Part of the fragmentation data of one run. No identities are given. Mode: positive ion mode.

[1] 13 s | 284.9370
- MAIN PEAKS: 80.9480	149.9930	150.0138	169.9858
- OTHER PEAKS: 90.9766	106.9506	120.0032	120.9662	148.0346	201.9340	216.0143

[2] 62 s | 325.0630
- MAIN PEAKS: 62.9820	120.0033	164.0292	180.0257	190.0090
- OTHER PEAKS: 106.1023	127.9617	146.0193	158.0438	255.0782	303.2341

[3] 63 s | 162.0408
- MAIN PEAKS: 84.9597	162.0409
- OTHER PEAKS: 90.9476	97.9913	102.9702	105.0335	113.9637	114.9565	117.9797	125.9865	138.0342	140.0300	143.9969

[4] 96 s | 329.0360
- MAIN PEAKS: 233.0363	235.0319	263.0266	310.0214	311.0244	329.0367
- OTHER PEAKS: 232.0287	234.0242	234.0407	235.0425	246.0446	248.0403	260.0235	261.0304	262.0192	262.0330	264.0309	281.0197	281.9916	282.0273	297.0149	298.0201

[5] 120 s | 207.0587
- MAIN PEAKS: 84.9597	125.9864	143.9969	164.0402	207.0587
- OTHER PEAKS: 102.9703	128.8967	163.0323	184.9692

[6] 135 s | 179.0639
- MAIN PEAKS: 179.0639
- OTHER PEAKS: 54.9333	70.9421	84.9599	102.0214	105.1456	111.9685	129.9791	139.9633	155.9744	163.0322	164.0401	165.0442

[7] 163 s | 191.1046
- MAIN PEAKS: 110.0087	128.0194
- OTHER PEAKS: 58.0655	82.0139	100.0243	101.9907	105.9629	107.9599	129.0198	144.0901	146.0299	149.0710	152.1256

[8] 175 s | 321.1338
- MAIN PEAKS: 242.1006	284.1110	321.1307
- OTHER PEAKS: 91.8912	180.8108	214.1058	227.0770	229.0974	230.1007	241.0965	243.1028	256.0967	256.1165	257.1001	257.8595	258.1028	285.0964	285.1134	286.0975	302.1217	303.1053	303.1215

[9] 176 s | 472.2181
- MAIN PEAKS: 162.0218	165.0911
- OTHER PEAKS: 130.0501	146.0270	166.0943	261.1482	279.1583	358.1579

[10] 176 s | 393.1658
- MAIN PEAKS: 149.0235	241.0970	255.1126	283.1076	301.1182
- OTHER PEAKS: 71.0858	150.0267	226.0737	229.0971	240.0891	242.1005	256.1164	284.1113	302.1215

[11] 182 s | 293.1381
- MAIN PEAKS: 90.9766	197.0811
- OTHER PEAKS: 50.9271	87.0642	136.0622	158.9640	198.0849	234.1145	256.2547	261.1121	293.1367

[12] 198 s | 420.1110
- MAIN PEAKS: 299.0912	300.0945
- OTHER PEAKS: 130.0499

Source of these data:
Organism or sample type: Mus sp.
MS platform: Q Exactive
Material: large intestine lumen contents
Dataset: Mice GI lumen contents
